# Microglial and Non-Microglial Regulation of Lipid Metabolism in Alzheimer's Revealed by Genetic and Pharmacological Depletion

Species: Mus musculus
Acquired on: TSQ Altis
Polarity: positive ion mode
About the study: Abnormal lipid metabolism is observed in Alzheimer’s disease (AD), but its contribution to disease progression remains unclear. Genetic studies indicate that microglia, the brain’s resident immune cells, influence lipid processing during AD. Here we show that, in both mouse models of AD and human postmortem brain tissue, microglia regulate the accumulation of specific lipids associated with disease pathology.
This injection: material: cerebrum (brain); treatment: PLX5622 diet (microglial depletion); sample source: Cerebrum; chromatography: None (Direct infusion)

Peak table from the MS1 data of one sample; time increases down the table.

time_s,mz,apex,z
3,919.6,3.4e4,-
3,973.0,2.3e4,-
4,719.5,4.8e4,-
5,983.3,1.5e4,-
6,520.9,5.4e4,-
6,540.5,4.7e4,-
6,878.8,4.1e4,1
6,717.8,3.9e4,-
7,535.7,3.7e4,-
7,946.3,2.3e4,-
7,910.0,1.8e4,-
7,984.8,1.6e4,-
7,995.7,1.3e4,-
8,594.9,3.2e4,-
8,500.3,2.3e4,-
9,522.4,5.2e4,-
9,634.0,5.0e4,-
9,666.4,4.2e4,-
9,514.0,4.0e4,-
9,929.6,3.7e4,-
9,662.2,3.7e4,-
9,542.0,3.7e4,-
9,894.4,3.6e4,-
9,938.5,2.3e4,-
9,885.9,1.9e4,-
9,999.5,1.3e4,-
10,720.1,5.5e4,-
10,874.8,4.4e4,-
10,600.9,3.9e4,-
10,852.9,3.9e4,-
10,959.5,2.4e4,-
10,940.1,1.4e4,-
10,964.1,1.2e4,-
11,829.6,7.8e4,-
11,635.2,4.0e4,-
11,596.6,3.0e4,-
11,869.7,2.9e4,-
11,865.1,2.9e4,1
11,925.9,2.4e4,-
11,985.1,2.0e4,-
11,931.3,1.7e4,-
12,757.7,5.7e4,-
12,531.9,5.2e4,-
12,820.9,4.9e4,-
12,656.1,4.3e4,-
12,592.9,4.1e4,-
12,534.0,3.6e4,-
12,573.0,3.5e4,-
12,619.9,3.5e4,-
12,569.0,3.3e4,-
12,638.9,3.2e4,-
12,561.5,2.6e4,-
12,957.1,2.2e4,-
12,985.7,2.0e4,-
12,912.1,2.0e4,-
12,881.4,1.8e4,-
12,961.1,1.8e4,-
12,923.9,1.4e4,-
12,933.4,9.3e3,-
13,957.8,4.0e4,-
13,745.1,2.8e4,-
13,952.2,1.9e4,-
14,899.2,4.5e4,-
14,565.9,1.9e4,-
14,965.2,1.3e4,-
14,993.3,1.2e4,-
15,755.7,7.3e4,-
15,649.3,5.8e4,-
15,504.5,4.7e4,-
15,829.2,4.5e4,-
15,505.4,4.5e4,-
15,755.2,3.9e4,-
15,820.2,3.7e4,-
15,551.4,3.7e4,-
15,919.3,3.1e4,-
15,973.7,2.8e4,-
15,940.6,2.7e4,-
15,902.0,2.6e4,-
15,715.1,2.5e4,-
15,953.1,2.3e4,-
15,954.2,2.3e4,-
15,970.1,1.9e4,-
15,858.1,1.7e4,-
16,528.1,4.1e4,-
16,627.1,3.2e4,-
16,584.0,3.2e4,-
16,509.7,1.9e4,-
17,848.6,9.3e4,1
17,628.4,4.7e4,-
17,557.5,3.3e4,-
17,739.7,3.1e4,-
17,665.0,3.0e4,-
17,575.6,2.5e4,-
17,939.7,2.3e4,-
17,705.7,2.0e4,-
17,994.5,1.9e4,1
17,919.9,1.9e4,-
17,622.8,1.7e4,-
17,991.4,1.7e4,1
18,521.3,8.1e4,-
18,594.1,5.7e4,-
18,554.4,4.9e4,-
18,552.6,4.8e4,-
18,555.8,4.8e4,-
18,617.1,3.6e4,-
18,553.5,3.1e4,-
18,968.2,3.1e4,-
18,522.9,2.5e4,-
18,643.0,2.1e4,-
18,963.6,2.1e4,-
18,655.6,1.9e4,-
18,511.0,1.8e4,-
18,966.8,1.6e4,-
18,913.3,1.4e4,-
19,762.0,5.3e4,-
19,503.2,4.5e4,-
19,629.3,4.0e4,-
19,712.0,3.7e4,-
19,662.2,3.2e4,-
19,582.5,2.4e4,-
19,930.0,2.4e4,-
19,516.9,2.2e4,-
19,872.1,2.1e4,-
19,664.3,1.9e4,-
19,893.1,1.9e4,-
19,980.6,1.8e4,-
19,908.2,1.7e4,-
19,902.8,1.6e4,-
19,922.1,1.2e4,-
19,867.4,6.2e3,-
20,835.5,8.2e4,-
20,836.1,7.8e4,1
20,751.7,7.7e4,-
20,838.0,5.4e4,-
20,583.2,4.3e4,-
20,611.5,3.3e4,1
20,760.9,2.6e4,-
20,703.7,2.6e4,-
20,577.9,2.6e4,-
20,819.4,2.5e4,-
20,747.0,2.4e4,-
20,901.3,2.4e4,-
20,896.9,1.4e4,-
20,981.9,1.3e4,-
21,633.4,9.7e4,-
21,573.4,7.5e4,-
21,632.2,7.2e4,-
21,860.6,5.8e4,1
21,631.5,5.7e4,-
21,562.8,5.2e4,-
21,633.9,4.2e4,-
21,759.0,3.9e4,-
21,618.7,3.7e4,-
21,865.5,3.4e4,-
21,542.5,3.0e4,-
21,991.1,2.4e4,-
21,933.4,2.0e4,-
21,860.0,1.6e4,-
21,514.4,1.4e4,-
22,741.5,2.5e5,-
22,744.5,9.7e4,-
22,726.3,8.5e4,-
22,743.5,7.7e4,-
22,677.3,5.3e4,-
22,734.9,3.4e4,-
22,672.9,2.8e4,-
22,527.6,2.2e4,-
22,907.5,2.1e4,-
22,910.7,2.0e4,-
22,671.0,1.5e4,1
23,657.5,1.5e5,-
23,656.6,1.0e5,-
23,918.5,7.9e4,1
23,920.2,3.4e4,-
23,917.7,3.2e4,-
23,971.9,2.7e4,1
23,923.2,2.4e4,-
23,971.4,2.4e4,-
23,659.1,2.3e4,-
23,532.0,2.2e4,-
23,570.3,2.1e4,-
23,966.2,1.9e4,-
23,512.7,1.9e4,-
23,976.4,1.4e4,-
24,625.0,8.2e4,-
24,848.6,7.2e4,-
24,625.9,5.4e4,-
24,533.4,4.2e4,-
24,624.1,3.4e4,-
24,847.9,3.3e4,-
24,531.6,3.3e4,-
24,511.4,2.2e4,-
24,667.7,2.1e4,-
24,922.8,1.9e4,-
24,960.0,1.8e4,-
24,855.9,1.8e4,-
24,853.3,1.8e4,-
24,868.3,1.7e4,-
24,993.2,1.5e4,-
24,547.7,1.4e4,-
